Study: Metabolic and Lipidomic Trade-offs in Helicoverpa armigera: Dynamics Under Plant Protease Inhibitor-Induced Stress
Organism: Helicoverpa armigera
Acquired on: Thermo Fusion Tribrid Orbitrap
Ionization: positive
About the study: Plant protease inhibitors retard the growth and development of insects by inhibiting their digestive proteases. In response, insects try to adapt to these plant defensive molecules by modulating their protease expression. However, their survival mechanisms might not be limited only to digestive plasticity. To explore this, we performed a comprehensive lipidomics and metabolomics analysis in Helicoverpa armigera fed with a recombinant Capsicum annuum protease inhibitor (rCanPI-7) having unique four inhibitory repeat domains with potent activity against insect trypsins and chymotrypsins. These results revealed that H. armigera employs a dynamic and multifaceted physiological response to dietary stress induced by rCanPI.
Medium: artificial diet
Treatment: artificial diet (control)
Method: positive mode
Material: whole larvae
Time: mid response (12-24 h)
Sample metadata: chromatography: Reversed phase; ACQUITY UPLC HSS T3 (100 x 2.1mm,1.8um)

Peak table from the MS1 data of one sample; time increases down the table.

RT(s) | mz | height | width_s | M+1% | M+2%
220 | 468.386 | 1.4e5 | 21 | 41 | -
220 | 573.387 | 1.2e5 | 16 | - | -
220 | 660.243 | 1.1e5 | 20 | - | -
220 | 533.354 | 1.1e5 | 32 | - | -
220 | 986.592 | 8.8e4 | 11 | 50 | -
220 | 385.151 | 8.3e4 | 16 | - | -
220 | 485.307 | 7.4e4 | 14 | - | -
220 | 333.167 | 6.6e4 | 11 | - | -
220 | 373.376 | 6.6e4 | 52 | - | -
220 | 1096.600 | 6.1e4 | 12 | - | -
220 | 550.443 | 5.9e4 | 12 | - | -
220 | 485.303 | 5.6e4 | 14 | - | -
222 | 529.324 | 9.1e5 | 20 | 32 | 12
222 | 354.334 | 4.2e5 | 23 | 24 | -
222 | 640.392 | 3.8e5 | 20 | 34 | 9
222 | 516.329 | 2.3e5 | 21 | 36 | -
222 | 468.387 | 1.9e5 | 27 | 30 | -
222 | 456.402 | 1.2e5 | 14 | 37 | -
222 | 543.339 | 5.2e4 | 20 | - | -
222 | 964.586 | 4.9e4 | 14 | - | -
222 | 251.045 | 4.8e4 | 12 | - | -
222 | 523.270 | 4.4e4 | 12 | - | -
222 | 613.381 | 4.3e4 | 12 | - | -
222 | 1054.629 | 4.2e4 | 9 | - | -
222 | 252.048 | 3.5e4 | 12 | - | -
222 | 796.218 | 3.5e4 | 27 | - | -
224 | 330.298 | 1.0e5 | 16 | - | -
224 | 809.512 | 5.6e4 | 16 | - | -
224 | 810.516 | 5.5e4 | 7 | - | -
225 | 372.345 | 1.2e5 | 39 | 22 | -
225 | 311.292 | 7.5e4 | 20 | - | -
225 | 325.233 | 4.0e4 | 16 | - | -
227 | 532.351 | 4.2e5 | 28 | - | -
227 | 842.584 | 1.4e5 | 11 | 53 | -
227 | 424.360 | 1.3e5 | 30 | 30 | -
227 | 695.409 | 1.0e5 | 14 | 51 | -
227 | 830.550 | 8.2e4 | 12 | 49 | -
227 | 408.227 | 4.4e4 | 18 | - | -
229 | 324.288 | 7.6e5 | 12 | 23 | -
229 | 532.334 | 2.5e5 | 14 | 50 | -
229 | 346.269 | 1.9e5 | 14 | 26 | -
229 | 690.453 | 1.3e5 | 14 | 41 | -
229 | 506.417 | 7.3e4 | 12 | 35 | -
229 | 864.566 | 4.7e4 | 9 | - | -
229 | 711.404 | 4.5e4 | 11 | - | -
229 | 583.321 | 4.0e4 | 14 | - | -
229 | 711.383 | 3.5e4 | 16 | - | -
229 | 412.423 | 3.3e4 | 36 | - | -
231 | 343.220 | 9.5e4 | 16 | - | -
231 | 339.343 | 3.6e4 | 30 | - | -
231 | 479.194 | 3.4e4 | 18 | - | -
233 | 363.308 | 6.8e4 | 16 | 23 | -
233 | 380.335 | 5.7e4 | 16 | - | -
234 | 452.371 | 1.1e5 | 18 | 27 | -
234 | 432.402 | 6.8e4 | 16 | 30 | -
234 | 411.207 | 4.0e4 | 18 | - | -
236 | 674.435 | 4.8e4 | 32 | - | -
238 | 336.308 | 4.2e4 | 61 | - | -
238 | 480.333 | 3.4e4 | 16 | - | -
240 | 368.386 | 9.4e4 | 16 | 29 | -
240 | 370.402 | 6.0e4 | 12 | 27 | -
240 | 357.297 | 5.2e4 | 14 | - | -
241 | 541.331 | 9.9e4 | 14 | 31 | -
241 | 520.434 | 3.5e4 | 13 | - | -
241 | 275.256 | 3.3e4 | 21 | - | -
243 | 526.407 | 8.0e5 | 14 | 31 | 5
243 | 414.355 | 3.4e5 | 18 | 30 | -
243 | 536.376 | 8.9e4 | 13 | 34 | -
245 | 376.316 | 3.6e5 | 20 | 23 | -
245 | 336.324 | 3.1e5 | 18 | 25 | -
245 | 392.290 | 6.2e4 | 14 | - | -
245 | 398.371 | 4.4e4 | 18 | - | -
247 | 399.392 | 4.4e4 | 25 | - | -
249 | 570.454 | 2.2e5 | 159 | 36 | 8
249 | 392.311 | 7.8e4 | 23 | 28 | -
249 | 307.115 | 4.2e4 | 14 | - | -
249 | 383.313 | 3.4e4 | 21 | - | -
250 | 576.328 | 5.1e5 | 14 | 34 | 9
250 | 575.308 | 1.1e5 | 13 | 27 | -
250 | 397.198 | 9.2e4 | 18 | 24 | -
250 | 429.439 | 8.0e4 | 14 | 26 | -
250 | 411.177 | 6.5e4 | 13 | - | -
250 | 553.253 | 3.4e4 | 16 | 34 | -
254 | 536.367 | 9.2e4 | 14 | 32 | -
254 | 578.474 | 7.9e4 | 13 | 40 | -
254 | 446.417 | 5.2e4 | 18 | 34 | -
254 | 468.306 | 3.8e4 | 18 | - | -
256 | 526.428 | 2.4e5 | 21 | 34 | -
258 | 374.300 | 3.6e5 | 16 | 24 | -
258 | 380.361 | 5.7e4 | 12 | 29 | -
258 | 396.356 | 3.6e4 | 20 | - | -
259 | 352.319 | 6.3e5 | 14 | 24 | 2
259 | 418.877 | 3.3e4 | 50 | - | -
261 | 532.352 | 4.1e5 | 31 | 29 | 5
261 | 393.238 | 3.4e5 | 29 | - | -
261 | 482.402 | 2.7e5 | 18 | 32 | -
261 | 509.276 | 2.0e5 | 14 | 31 | -
261 | 367.366 | 1.7e5 | 20 | 33 | -
261 | 355.282 | 1.4e5 | 29 | 22 | -
261 | 263.235 | 1.4e5 | 31 | 20 | -
261 | 424.373 | 1.3e5 | 12 | 24 | -
261 | 507.221 | 1.2e5 | 12 | 27 | -
261 | 439.234 | 1.2e5 | 12 | 25 | -
261 | 337.271 | 1.1e5 | 24 | - | -
261 | 731.539 | 8.8e4 | 9 | 74 | -
261 | 323.256 | 5.8e4 | 16 | 22 | -
261 | 278.891 | 5.5e4 | 192 | - | -
261 | 599.376 | 5.1e4 | 81 | - | -
261 | 488.297 | 4.8e4 | 7 | - | -
261 | 820.594 | 3.7e4 | 36 | - | -
261 | 486.864 | 3.6e4 | 41 | - | -
261 | 245.225 | 3.6e4 | 11 | - | -
261 | 390.274 | 3.5e4 | 22 | - | -
263 | 358.379 | 3.1e5 | 16 | 25 | -
263 | 358.344 | 8.6e4 | 7 | - | -
263 | 356.363 | 5.4e4 | 11 | - | -
263 | 298.272 | 5.3e4 | 16 | - | -
263 | 358.340 | 4.7e4 | 9 | - | -
263 | 533.287 | 4.2e4 | 14 | - | -
263 | 417.259 | 3.5e4 | 12 | - | -
263 | 575.208 | 3.4e4 | 18 | - | -
263 | 406.326 | 3.3e4 | 43 | - | -
263 | 381.296 | 3.3e4 | 11 | - | -
265 | 380.347 | 4.2e5 | 14 | 20 | -
265 | 359.354 | 9.5e4 | 9 | - | -
265 | 359.381 | 5.2e4 | 18 | - | -
265 | 495.341 | 5.1e4 | 9 | - | -
265 | 383.328 | 3.4e4 | 16 | - | -
267 | 438.376 | 2.0e5 | 18 | 22 | 23
267 | 358.349 | 1.6e5 | 16 | - | -
267 | 408.290 | 1.5e5 | 16 | 26 | -
267 | 344.314 | 1.2e5 | 16 | 24 | -
267 | 366.295 | 1.1e5 | 14 | 28 | -
267 | 394.241 | 7.3e4 | 27 | - | -
267 | 555.268 | 7.1e4 | 25 | 42 | -
267 | 358.345 | 6.8e4 | 7 | - | -
267 | 309.201 | 5.3e4 | 81 | - | -
267 | 483.341 | 4.9e4 | 13 | 36 | -
267 | 358.390 | 4.4e4 | 18 | - | -
268 | 498.412 | 1.4e5 | 15 | 34 | -
268 | 414.392 | 7.7e4 | 18 | - | -
268 | 437.339 | 4.9e4 | 13 | 43 | -
268 | 430.272 | 4.2e4 | 11 | - | -
270 | 381.381 | 3.5e4 | 24 | - | -
270 | 689.520 | 3.3e4 | 137 | - | -
272 | 623.345 | 8.9e4 | 22 | 28 | -
272 | 401.407 | 4.8e4 | 94 | - | -
274 | 377.324 | 5.6e4 | 16 | - | -
276 | 746.480 | 2.4e5 | 15 | 45 | 12
276 | 767.409 | 9.0e4 | 15 | 44 | -
276 | 394.350 | 8.0e4 | 22 | 20 | -
276 | 372.308 | 3.9e4 | 22 | - | -
278 | 751.435 | 2.5e5 | 13 | 49 | 11
278 | 331.144 | 3.9e4 | 20 | - | -
279 | 279.230 | 8.0e5 | 16 | 19 | -
279 | 293.245 | 5.3e5 | 15 | 21 | -
279 | 333.238 | 5.1e5 | 16 | 22 | -
279 | 427.300 | 2.4e5 | 11 | 27 | -
279 | 481.362 | 2.1e5 | 11 | 36 | -
279 | 356.314 | 1.6e5 | 15 | 19 | -
279 | 261.220 | 9.3e4 | 15 | - | -
279 | 423.359 | 9.1e4 | 11 | - | -
279 | 312.360 | 5.8e4 | 16 | - | -
279 | 497.336 | 5.1e4 | 11 | 36 | -
279 | 445.251 | 4.9e4 | 13 | 29 | -
279 | 441.369 | 4.8e4 | 11 | - | -
279 | 834.521 | 4.3e4 | 7 | - | -
279 | 504.438 | 3.6e4 | 11 | - | -
279 | 350.324 | 3.3e4 | 47 | - | -
281 | 425.296 | 1.0e5 | 11 | 21 | -
281 | 846.544 | 9.0e4 | 40 | 62 | -
281 | 383.397 | 4.8e4 | 53 | - | -
281 | 836.537 | 3.5e4 | 9 | 48 | -
283 | 328.355 | 1.8e5 | 16 | 20 | -
283 | 328.282 | 9.3e4 | 16 | 20 | -
283 | 349.212 | 9.3e4 | 16 | 22 | -
283 | 287.220 | 7.6e4 | 171 | - | -
283 | 409.303 | 4.2e4 | 11 | - | -
285 | 300.288 | 4.8e5 | 13 | 21 | -
285 | 355.366 | 1.5e5 | 16 | 20 | -
285 | 677.398 | 8.7e4 | 13 | 47 | -
285 | 655.417 | 7.9e4 | 14 | 41 | -
285 | 423.367 | 7.9e4 | 16 | - | -
285 | 322.269 | 7.6e4 | 13 | - | -
285 | 337.243 | 3.4e4 | 9 | - | -
286 | 370.402 | 6.7e5 | 14 | 27 | -
286 | 346.293 | 1.0e5 | 13 | 24 | -
286 | 594.360 | 6.4e4 | 13 | 36 | -
286 | 467.800 | 3.5e4 | 126 | - | -
286 | 500.464 | 3.4e4 | 14 | - | -
288 | 353.206 | 8.1e5 | 13 | 18 | 7
288 | 332.277 | 4.3e5 | 16 | 18 | -
288 | 301.235 | 3.8e5 | 14 | 18 | -
288 | 241.178 | 3.2e5 | 16 | 15 | -
288 | 651.477 | 1.8e5 | 11 | 44 | -
288 | 359.288 | 1.6e5 | 11 | 22 | -
290 | 337.220 | 4.7e4 | 11 | - | -
290 | 524.344 | 4.0e4 | 14 | - | -
290 | 335.340 | 3.7e4 | 25 | - | -
292 | 440.407 | 4.2e4 | 16 | - | -
